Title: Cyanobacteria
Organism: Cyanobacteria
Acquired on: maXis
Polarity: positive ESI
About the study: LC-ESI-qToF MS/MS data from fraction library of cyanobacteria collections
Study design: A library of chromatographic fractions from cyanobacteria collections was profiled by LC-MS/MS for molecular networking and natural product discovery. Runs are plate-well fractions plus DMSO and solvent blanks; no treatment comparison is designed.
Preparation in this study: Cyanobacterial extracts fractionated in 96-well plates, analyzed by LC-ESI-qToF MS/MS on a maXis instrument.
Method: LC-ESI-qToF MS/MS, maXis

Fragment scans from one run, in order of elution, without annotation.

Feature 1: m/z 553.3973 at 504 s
551.8298 67
551.6541 57
551.3514 100
544.2902 64
513.4211 76
408.1646 68
351.8235 57
347.8897 68
269.1863 63
248.1656 60
245.1532 69
240.1662 67
239.0174 65
221.1416 71

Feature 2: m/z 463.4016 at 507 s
461.3461 71
461.2874 67
460.7961 100
460.3116 94
443.3836 70
440.2386 67
426.3723 62
423.2843 70
391.1529 70
341.2343 63
314.2176 87
194.9353 75
190.1040 76
176.1138 63

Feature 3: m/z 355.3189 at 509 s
353.2637 58
341.2127 87
337.2987 47
313.2066 53
275.0487 55
254.1128 71
251.1464 47
241.1450 49
229.0344 50
221.0975 100
119.0750 62

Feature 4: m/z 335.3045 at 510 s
335.3036 17
333.2367 16
333.1891 21
313.1924 22
284.1277 17
271.1194 16
239.2402 100
223.0928 48
209.0415 17
205.1189 16
195.2217 16
175.9662 16
149.0268 36
101.1082 16

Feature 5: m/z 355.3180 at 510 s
353.1612 61
334.2068 44
331.3083 100
325.2216 56
318.6635 53
313.3033 47
307.2941 56
291.2451 60
289.1233 41
288.9203 83
255.0874 42
245.0880 47
154.8595 49
127.8869 48

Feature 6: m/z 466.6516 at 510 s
464.3257 54
463.7715 100
452.3699 53
449.3154 51
442.1740 66
423.3091 68
409.2190 55
384.2580 51
335.2188 63
331.2923 53
305.8692 68
285.1150 55
278.0962 61
242.2895 71

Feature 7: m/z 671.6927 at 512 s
616.3601 5
606.3878 5
588.3221 6
499.9092 6
357.2268 16
356.2299 31
355.2273 100
347.2579 6
340.2928 8
339.2851 13
336.2868 5
313.2766 6
283.2628 5
265.9739 5

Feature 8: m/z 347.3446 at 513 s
345.2432 71
345.1300 87
314.7571 71
282.3222 82
253.2439 82
241.1877 95
232.9622 93
225.0345 71
190.8920 64
171.0312 67
169.0124 96
130.9401 100

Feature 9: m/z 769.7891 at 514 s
634.9276 2
608.4369 2
498.8949 3
457.3237 3
454.2993 10
453.2959 19
341.2996 3
340.2920 24
339.3431 3
339.2872 100
302.0216 2
265.1824 2
200.0014 2
199.1300 2

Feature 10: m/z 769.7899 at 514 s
471.3020 2
455.3068 2
454.2999 4
453.2976 20
341.2893 3
340.2899 25
339.2868 100

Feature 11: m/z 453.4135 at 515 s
451.3059 94
450.3745 49
388.0417 58
387.2425 51
332.1829 56
327.2175 100
299.7882 51
297.1791 46
227.8307 64
220.9548 52
213.0791 61
191.1806 49
159.1246 64
129.9718 46

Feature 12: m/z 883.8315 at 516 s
632.6628 5
566.9031 5
471.3121 10
455.3005 11
454.2997 43
454.0290 5
453.2970 100
441.3112 5
426.3221 5
399.2131 5
314.2910 5
288.9262 5
257.2394 6
226.9590 6

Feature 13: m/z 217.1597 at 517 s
215.0847 71
205.1465 76
198.1256 86
187.1357 96
149.1142 100

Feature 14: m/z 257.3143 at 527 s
255.1812 52
221.2234 54
207.8768 66
201.1868 54
167.1364 54
159.1412 52
151.0909 52
145.1271 55
132.1056 60
117.0888 100
113.0999 66
103.0757 51
96.9947 56
95.0837 52

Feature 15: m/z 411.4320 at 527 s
409.1964 19
395.2915 19
394.3194 24
393.3128 77
387.2024 22
192.1109 24
191.1087 100
187.1096 18
174.1018 25
173.0948 98
163.0790 18
158.0717 18
145.0984 20
135.1231 19

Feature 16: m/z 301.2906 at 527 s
284.1897 52
278.1111 58
269.1752 46
260.2536 66
260.1701 51
258.2486 100
257.2480 56
257.0472 47
240.2426 48
219.1478 56
180.1735 56
137.1285 54
125.1000 61
112.1202 48

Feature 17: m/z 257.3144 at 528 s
243.1935 41
238.2234 38
225.1861 37
205.1790 40
201.1891 57
194.8067 41
187.1700 37
181.1622 41
173.1592 36
170.9679 44
169.1490 41
136.1188 45
103.0749 100
89.0593 38

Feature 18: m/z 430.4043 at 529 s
428.3539 100
411.2932 81
383.2893 55
318.1701 77
312.2900 50
311.3034 61
295.1890 51
249.1467 65
243.0818 58
239.1518 66
226.9530 78
197.1381 55
175.0690 65
174.0149 52

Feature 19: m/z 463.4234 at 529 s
463.4203 9
461.0974 8
447.4340 8
439.3172 14
428.3201 10
423.2970 12
422.3076 22
421.3087 100
393.1963 9
364.2077 9
313.2577 8
276.7128 8
182.0856 9
179.0616 8

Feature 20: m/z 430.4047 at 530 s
428.2967 66
427.3403 98
339.2617 49
328.1795 46
318.1697 100
313.1905 52
265.1684 52
245.0648 46
241.1960 49
221.1435 51
163.1532 48
152.0635 51
133.0977 52
128.0662 54

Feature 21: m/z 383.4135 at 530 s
381.3020 57
364.3079 61
363.3012 100
360.2557 67
331.2182 41
313.2006 55
301.2061 37
295.1903 85
222.1388 28
210.7641 29
196.1195 34
185.1402 29
183.1191 35
165.1283 28

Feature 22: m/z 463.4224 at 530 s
445.3275 34
439.3209 39
430.2821 28
429.1973 24
422.3029 47
421.3086 100
402.1871 28
393.2019 24
320.0981 27
269.1164 31
214.2534 24
151.1472 30
142.0703 30
121.0583 24

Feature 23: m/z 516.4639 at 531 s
514.3287 73
402.1863 42
334.3642 39
311.9200 47
289.1886 41
257.2526 100
248.1263 82
217.1373 51
202.1275 38
197.0705 46
191.0668 38
175.1152 43
153.1299 39
123.1112 50

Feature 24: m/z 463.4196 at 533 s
461.0915 80
440.3311 68
417.3619 77
395.1225 68
393.2067 78
379.3145 75
359.2189 100
333.0409 75
329.3258 68
318.2701 68
291.2357 72
245.1139 87
212.9559 90
181.1250 75

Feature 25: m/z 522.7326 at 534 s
485.3418 100
483.3669 82
481.3479 88
478.7192 96
475.3035 98
351.3176 98
326.1349 80
312.0818 90
289.1583 88
227.1155 86
221.1757 82
201.0992 96
189.0563 82
74.0797 96

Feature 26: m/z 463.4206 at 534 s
437.2225 85
399.2431 90
392.7142 87
380.2561 77
373.2203 83
356.0924 81
320.3398 79
315.1757 90
302.1791 77
268.9594 98
263.1953 81
218.9178 85
209.1867 90
151.0394 100

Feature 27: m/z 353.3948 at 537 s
351.3476 68
351.1949 84
331.3154 68
320.0159 61
318.0897 64
314.3004 74
310.2464 74
307.6898 70
288.9239 86
256.1768 77
216.9176 67
173.0762 64
167.9913 68
129.0768 100

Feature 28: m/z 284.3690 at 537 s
282.2072 68
265.1811 66
247.2466 62
247.0183 100
144.1339 79
135.1137 68
102.0902 84
93.0726 71

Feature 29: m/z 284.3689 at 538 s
282.1441 48
268.3044 39
262.1767 52
241.0416 46
228.2268 42
228.1516 52
213.2034 46
197.1436 45
172.1719 41
167.9219 50
141.9542 39
116.1054 54
102.0928 100
49.8993 39

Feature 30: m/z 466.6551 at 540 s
464.7705 61
464.3356 100
463.2988 62
434.6893 57
421.2748 68
386.2231 61
343.3016 69
312.0298 65
250.1464 56
241.2796 55
173.1000 56
164.0767 66
148.1219 55
128.9527 56

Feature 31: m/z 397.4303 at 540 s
395.3652 78
395.2283 100
363.2969 55
362.2055 76
336.1685 56
327.2180 54
318.6689 61
299.3158 55
210.8654 57
197.0487 73
176.8400 56
156.1440 67
123.0809 55
99.0514 66

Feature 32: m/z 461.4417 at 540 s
459.3210 59
440.3619 64
397.3256 100
393.2436 85
333.0639 71
323.1779 58
279.9826 58
257.2356 60
255.1687 63
177.0967 58
170.0896 63
163.1147 71
155.0668 78
109.0632 64

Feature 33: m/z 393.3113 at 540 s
391.2743 72
363.2097 68
327.2311 100
313.2717 88
295.1821 68
283.1209 71
268.1546 62
263.2055 58
261.1083 80
251.2679 58
240.8780 66
229.1265 80
191.0921 69
137.1360 66

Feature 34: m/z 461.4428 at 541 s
461.4387 45
459.3766 42
458.2685 38
440.3364 45
397.3323 100
359.2122 42
333.8556 39
288.0871 41
278.1243 37
249.2029 44
226.9449 37
218.0827 53
210.0858 39
146.0609 39

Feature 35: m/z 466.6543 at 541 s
464.3579 25
464.3060 34
464.2582 23
398.3272 74
398.0676 23
397.3275 100
335.2130 21
319.1020 24
242.2875 21
214.2621 21
188.1056 33
149.1333 21
147.1161 22
143.8904 22

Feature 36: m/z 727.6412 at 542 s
725.4801 8
549.3729 8
532.2759 8
525.8093 9
412.8226 9
400.3416 9
399.3376 14
398.3330 17
397.3278 100
376.1930 10
322.9987 9
283.9649 8
247.0654 10
193.0580 8

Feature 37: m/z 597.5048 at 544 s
595.3823 100
583.5956 20
485.2361 30
397.3301 28
374.1053 43
373.1046 84
362.9412 21
327.9425 19
293.1360 72
269.2542 20
243.9516 23
226.9494 51
189.0926 21
171.0618 22

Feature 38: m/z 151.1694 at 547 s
136.1028 24
135.1036 100
134.0960 20
120.0812 8
110.0133 8
107.0759 11

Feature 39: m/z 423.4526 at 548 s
421.1252 80
409.3109 82
403.3549 82
397.8432 96
389.3356 78
374.1641 82
355.3177 100
332.3029 78
328.8914 98
304.8430 80
288.9232 80
229.1544 76
226.9519 76
219.1369 94

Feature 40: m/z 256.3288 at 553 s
239.1501 63
238.2601 100
233.9052 90
233.8286 61
213.1408 63
200.1426 97
196.2100 59
187.0577 75
186.0929 78
178.0788 83
167.1400 63
155.0528 80
148.8065 59

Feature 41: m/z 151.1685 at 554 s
149.1149 13
136.1077 37
135.1040 100
134.0970 27
121.0835 8
120.0797 17
119.0772 7
116.9696 6
114.9704 7
108.9205 7
106.0633 7
104.0443 7
93.0714 8
89.9461 7

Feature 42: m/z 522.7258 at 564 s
519.3428 43
487.7353 46
485.7862 43
485.3365 46
481.3232 85
445.3702 48
400.1829 44
320.8673 46
270.3176 100
215.1479 44
188.1023 59
176.0198 43
158.0484 54
111.0935 56

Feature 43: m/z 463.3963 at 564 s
461.3243 61
460.3547 100
460.2053 61
452.2198 62
443.3527 59
439.2481 65
423.2703 70
397.3618 66
393.2081 85
362.6827 66
358.3156 65
327.8912 59
259.1342 69
242.2876 64

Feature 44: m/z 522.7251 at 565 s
492.2982 37
485.7948 35
482.3265 58
481.3286 100
395.1753 35
390.8678 44
368.1024 35
318.9030 34
287.1184 38
269.0442 31
252.8797 36
236.1267 33
227.0463 34
184.8881 32

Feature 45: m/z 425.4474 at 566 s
408.3373 53
407.3283 27
385.2328 45
241.1674 36
227.1480 26
197.1370 22
192.1038 53
191.1075 53
187.1163 20
183.0927 24
175.1147 25
173.0950 100
147.1199 21
130.0782 20

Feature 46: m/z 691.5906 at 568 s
689.5107 93
689.4063 74
687.4565 93
674.6509 81
468.2255 76
420.8947 93
338.1371 81
294.9386 90
289.1750 79
226.9483 86
210.1455 74
203.0900 100
183.1331 84
106.9467 72

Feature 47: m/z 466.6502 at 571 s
464.2904 100
463.3000 68
425.2787 62
418.7225 41
418.2910 35
403.1859 34
383.1570 35
367.2404 35
271.1274 38
225.0899 34
215.0138 35
179.1087 44
152.0726 43
99.8740 40

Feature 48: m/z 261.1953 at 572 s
259.2800 100
259.2526 66
259.2159 85
259.1180 55
259.0860 55
219.1147 66
217.8912 75
191.0170 54
185.8874 68
111.0997 86

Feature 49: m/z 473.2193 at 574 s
471.1060 100
470.2744 9
459.2737 8
438.7146 8
309.1996 9
290.7510 8
286.0387 13
210.0738 7
174.1112 12
173.1179 8
172.1145 45
159.0055 10
117.0557 14
116.0527 18

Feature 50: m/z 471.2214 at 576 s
469.3675 32
469.3000 25
468.5439 45
468.3756 17
467.5349 29
466.5302 26
431.1646 21
403.1586 15
397.1604 16
349.2522 15
290.1073 15
172.1162 100
132.9870 15
116.0549 23

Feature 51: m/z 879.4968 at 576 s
476.1047 11
475.0997 9
474.1065 16
473.1030 67
472.1071 24
471.1054 100
426.8648 4
276.9943 4
226.9579 10
198.9943 4
187.0372 5
172.1140 19
167.0100 6
116.0535 6

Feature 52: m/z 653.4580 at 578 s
651.2303 41
635.2835 86
621.9045 43
607.2905 44
594.2684 51
575.2524 42
567.2898 52
566.2877 100
549.2872 68
521.2839 57
466.2289 52
452.2116 45
422.2396 77
421.2442 48

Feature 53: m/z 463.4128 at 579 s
461.3597 52
435.8240 49
431.2833 54
423.3257 100
421.3333 49
389.2264 48
375.2383 48
351.1886 48
350.2906 55
283.2618 49
226.9510 48
158.9657 66
156.1659 72
107.0891 67

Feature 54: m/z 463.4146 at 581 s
461.3091 54
423.3235 60
398.1889 53
393.2160 100
315.2232 53
275.2458 45
256.9586 57
251.1202 46
242.2800 48
226.9516 67
215.0554 48
191.1003 48
144.0693 63
85.9999 48

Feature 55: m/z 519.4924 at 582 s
517.3685 96
502.3434 73
501.3470 97
494.2618 64
454.2755 70
417.2646 76
376.2579 92
363.1689 69
270.3090 100
268.3112 61
263.1315 70
232.9827 62
226.9451 64
177.1096 70

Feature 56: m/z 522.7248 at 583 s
520.3666 61
519.3657 100
482.8962 42
454.7453 38
439.2399 51
418.2479 39
417.2599 61
389.1470 40
376.2586 61
375.3184 39
275.9252 39
270.3172 43
252.8849 51
252.1261 41

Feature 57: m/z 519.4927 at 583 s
517.3711 64
517.3044 58
517.2275 50
501.3583 80
467.4602 50
450.3432 48
445.0680 48
417.2601 72
405.2556 53
375.3261 49
270.3134 100
267.0377 56
212.0336 55
177.0483 51

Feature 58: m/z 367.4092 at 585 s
365.3042 100
365.1376 79
351.2698 67
326.3392 67
311.1795 86
248.1515 65
234.9969 75
213.0111 82
184.8905 79
157.1068 96
125.0569 75

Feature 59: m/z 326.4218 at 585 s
324.3269 54
324.2384 71
256.2667 100
236.2400 54
235.1220 57
229.2614 60
226.1239 66
116.1131 97
109.1017 63

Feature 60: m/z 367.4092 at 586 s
365.2191 58
365.1277 100
364.1589 58
350.2709 79
344.2354 60
333.1841 65
307.1881 59
297.0963 49
207.0340 55
201.1585 64
192.1162 56
159.1161 58
159.0760 49
133.0948 58
